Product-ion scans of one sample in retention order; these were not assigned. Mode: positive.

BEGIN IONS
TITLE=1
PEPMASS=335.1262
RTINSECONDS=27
149.0221 110
164.9215 46
335.1281 999
END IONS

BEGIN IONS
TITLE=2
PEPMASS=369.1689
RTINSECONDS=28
105.0715 524
119.0507 55
128.9456 57
128.9543 107
185.0915 45
286.8531 28
286.9475 113
286.9655 28
308.9470 88
309.0028 59
327.0787 271
350.9484 94
352.1803 282
369.1667 999
END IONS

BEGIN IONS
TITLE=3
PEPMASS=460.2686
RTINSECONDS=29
74.0975 409
105.0692 23
119.0879 38
135.0754 18
267.1383 19
387.1736 23
387.1903 23
399.9743 23
415.2093 48
415.2352 40
415.2482 24
443.1353 16
443.1590 36
460.2664 999
END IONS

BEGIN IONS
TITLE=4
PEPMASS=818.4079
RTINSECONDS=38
119.0850 83
135.0804 27
281.1416 49
295.1170 16
387.1795 248
397.2057 13
404.2074 114
415.2097 999
432.2384 467
818.4117 286
END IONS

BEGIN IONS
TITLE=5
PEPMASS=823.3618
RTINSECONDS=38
409.1662 233
437.1920 999
823.3635 367
END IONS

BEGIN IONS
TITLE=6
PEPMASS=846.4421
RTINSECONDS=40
119.0851 99
135.0798 23
281.1377 60
295.1226 16
397.1972 13
415.2102 999
432.2372 466
846.4410 297
END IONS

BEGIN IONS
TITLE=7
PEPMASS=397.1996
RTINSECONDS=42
98.9853 407
119.0851 644
208.9510 138
210.9472 138
216.9479 827
232.9049 145
256.9655 999
276.9350 317
276.9866 158
277.0078 127
320.9213 400
337.1329 140
338.9717 315
352.8932 143
END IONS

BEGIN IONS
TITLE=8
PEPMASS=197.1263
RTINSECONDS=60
113.0354 381
113.9500 476
114.9523 273
137.0258 81
137.9023 109
141.0885 323
152.9228 258
154.9044 72
154.9768 360
155.0820 547
155.1090 101
155.9806 491
167.0901 90
197.1277 999
END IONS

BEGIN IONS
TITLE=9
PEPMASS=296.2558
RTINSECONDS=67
57.0729 23
87.0456 16
88.0768 35
121.0294 27
149.0231 999
166.0083 133
184.0179 116
205.0851 135
212.1013 16
240.0815 80
278.2444 29
279.1598 240
279.2290 39
296.2558 662
END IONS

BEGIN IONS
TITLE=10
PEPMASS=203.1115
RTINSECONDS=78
60.0472 190
82.9995 999
101.0098 881
101.9516 71
101.9691 142
102.0954 310
114.9192 150
128.9504 40
143.0299 220
143.0559 976
143.0856 42
148.9627 43
161.9669 491
161.9857 89
END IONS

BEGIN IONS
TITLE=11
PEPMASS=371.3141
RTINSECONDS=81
59.0642 169
73.0500 149
101.0616 195
111.0461 313
129.0545 558
147.0645 165
241.1875 161
250.9730 297
267.0026 930
336.3013 190
353.3257 170
354.1672 219
355.0665 999
371.3193 336
END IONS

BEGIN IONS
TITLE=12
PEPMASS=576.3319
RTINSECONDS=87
88.1130 361
121.0687 9
133.0851 6
256.9723 18
277.2262 9
412.1305 17
431.3186 23
496.4056 68
515.9417 13
516.1020 25
559.3182 26
559.3675 33
559.3854 72
576.3307 999
END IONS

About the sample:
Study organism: Homo sapiens
Title: Metabolomics Workbench ST000708 - GNPS - Metabolic effects of weight reduction of very low energy diet vs dietary counseling
